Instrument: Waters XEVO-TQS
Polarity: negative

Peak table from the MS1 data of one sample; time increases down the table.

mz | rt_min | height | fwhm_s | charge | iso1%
169.075 | 3.38 | 1.4e6 | 40 | - | -
117.217 | 3.38 | 1.2e6 | 26 | - | -
118.817 | 3.43 | 1.6e6 | 29 | - | -
201.918 | 3.43 | 1.5e6 | 37 | - | -
398.643 | 3.43 | 1.5e6 | 26 | - | -
59.786 | 3.43 | 1.3e6 | 40 | - | -
159.088 | 3.47 | 1.3e6 | 26 | - | -
325.281 | 3.47 | 1.2e6 | 21 | - | -
200.445 | 3.47 | 1.1e6 | 26 | - | -
576.084 | 3.47 | 8.8e5 | 16 | - | -
116.769 | 3.51 | 1.9e6 | 34 | - | -
136.744 | 3.51 | 1.8e6 | 32 | - | -
59.402 | 3.51 | 1.6e6 | 18 | - | -
174.709 | 3.51 | 9.0e5 | 26 | - | -
123.939 | 3.56 | 2.3e6 | 47 | - | -
137.000 | 3.56 | 2.2e6 | 42 | - | -
147.179 | 3.56 | 1.9e6 | 97 | - | -
498.311 | 3.56 | 1.6e6 | 95 | - | -
253.069 | 3.56 | 1.4e6 | 42 | - | -
451.710 | 3.56 | 1.3e6 | 21 | - | -
399.155 | 3.56 | 1.2e6 | 13 | - | -
134.567 | 3.56 | 1.2e6 | 55 | - | -
252.877 | 3.56 | 1.1e6 | 24 | - | -
123.683 | 3.60 | 2.2e6 | 11 | - | -
133.094 | 3.60 | 1.8e6 | 29 | - | -
255.886 | 3.60 | 1.8e6 | 40 | - | -
132.838 | 3.60 | 1.7e6 | 66 | - | -
135.591 | 3.60 | 1.5e6 | 26 | - | -
132.902 | 3.60 | 1.4e6 | 42 | - | -
158.639 | 3.60 | 1.0e6 | 18 | - | -
157.231 | 3.60 | 9.9e5 | 18 | - | -
160.816 | 3.60 | 9.8e5 | 21 | - | -
156.719 | 3.60 | 8.9e5 | 18 | - | -
133.030 | 3.65 | 1.8e6 | 45 | - | -
114.464 | 3.65 | 1.7e6 | 45 | - | -
124.131 | 3.65 | 1.7e6 | 82 | - | -
253.261 | 3.65 | 1.6e6 | 24 | - | -
174.517 | 3.65 | 1.3e6 | 26 | - | -
171.188 | 3.65 | 1.3e6 | 18 | - | -
398.835 | 3.69 | 1.9e6 | 37 | - | -
61.451 | 3.69 | 1.9e6 | 71 | - | -
325.153 | 3.69 | 1.3e6 | 34 | - | -
114.656 | 3.69 | 1.3e6 | 58 | - | -
180.343 | 3.73 | 2.3e6 | 34 | - | -
136.808 | 3.73 | 2.1e6 | 45 | - | -
170.868 | 3.73 | 1.8e6 | 42 | - | -
265.105 | 3.73 | 1.8e6 | 18 | - | -
157.039 | 3.73 | 1.5e6 | 21 | - | -
253.133 | 3.73 | 1.4e6 | 40 | - | -
132.646 | 3.73 | 1.3e6 | 47 | - | -
202.942 | 3.73 | 1.0e6 | 42 | - | -
451.646 | 3.78 | 1.8e6 | 18 | - | -
284.502 | 3.78 | 1.8e6 | 32 | - | -
124.067 | 3.82 | 1.9e6 | 108 | - | -
284.246 | 3.82 | 1.8e6 | 50 | - | -
134.631 | 3.82 | 1.7e6 | 40 | - | -
135.911 | 3.82 | 1.7e6 | 37 | - | -
118.945 | 3.82 | 1.6e6 | 66 | - | -
201.982 | 3.82 | 1.3e6 | 32 | - | -
201.342 | 3.87 | 2.1e6 | 45 | - | -
135.847 | 3.87 | 1.7e6 | 40 | - | -
282.582 | 3.87 | 1.5e6 | 29 | - | -
498.247 | 3.87 | 1.4e6 | 76 | - | -
135.079 | 3.87 | 1.4e6 | 66 | - | -
116.961 | 3.87 | 1.3e6 | 34 | - | -
134.823 | 3.87 | 1.3e6 | 79 | - | -
123.875 | 3.91 | 2.0e6 | 116 | - | -
399.155 | 3.91 | 1.8e6 | 24 | - | -
120.546 | 3.91 | 1.6e6 | 37 | - | -
136.680 | 3.91 | 1.3e6 | 47 | - | -
116.512 | 3.91 | 1.0e6 | 26 | - | -
124.003 | 3.95 | 1.8e6 | 134 | - | -
62.347 | 3.95 | 1.6e6 | 21 | - | -
256.462 | 3.95 | 1.5e6 | 76 | - | -
116.833 | 3.95 | 1.5e6 | 29 | - | -
231.879 | 3.95 | 1.4e6 | 24 | - | -
240.842 | 3.95 | 1.3e6 | 16 | - | -
59.979 | 3.95 | 1.2e6 | 40 | - | -
240.906 | 3.95 | 1.0e6 | 13 | - | -
114.848 | 4.00 | 2.1e6 | 18 | - | -
232.135 | 4.00 | 1.8e6 | 61 | - | -
284.310 | 4.00 | 1.7e6 | 103 | - | -
202.750 | 4.00 | 1.5e6 | 21 | - | -
124.195 | 4.00 | 1.4e6 | 26 | - | -
399.219 | 4.00 | 1.2e6 | 29 | - | -
174.965 | 4.00 | 8.6e5 | 16 | - | -
125.604 | 4.04 | 1.7e6 | 13 | - | -
115.232 | 4.04 | 1.6e6 | 24 | - | -
146.475 | 4.04 | 1.5e6 | 13 | - | -
137.128 | 4.04 | 1.4e6 | 42 | - | -
132.966 | 4.04 | 9.7e5 | 40 | - | -
92.759 | 4.04 | 9.6e5 | 24 | - | -
146.539 | 4.08 | 1.8e6 | 69 | - | -
498.631 | 4.08 | 1.8e6 | 121 | - | -
126.116 | 4.08 | 1.6e6 | 47 | - | -
136.936 | 4.08 | 1.4e6 | 24 | - | -
121.378 | 4.08 | 1.4e6 | 29 | - | -
125.860 | 4.08 | 1.4e6 | 90 | - | -
201.854 | 4.08 | 1.2e6 | 26 | - | -
449.597 | 4.08 | 1.2e6 | 24 | - | -
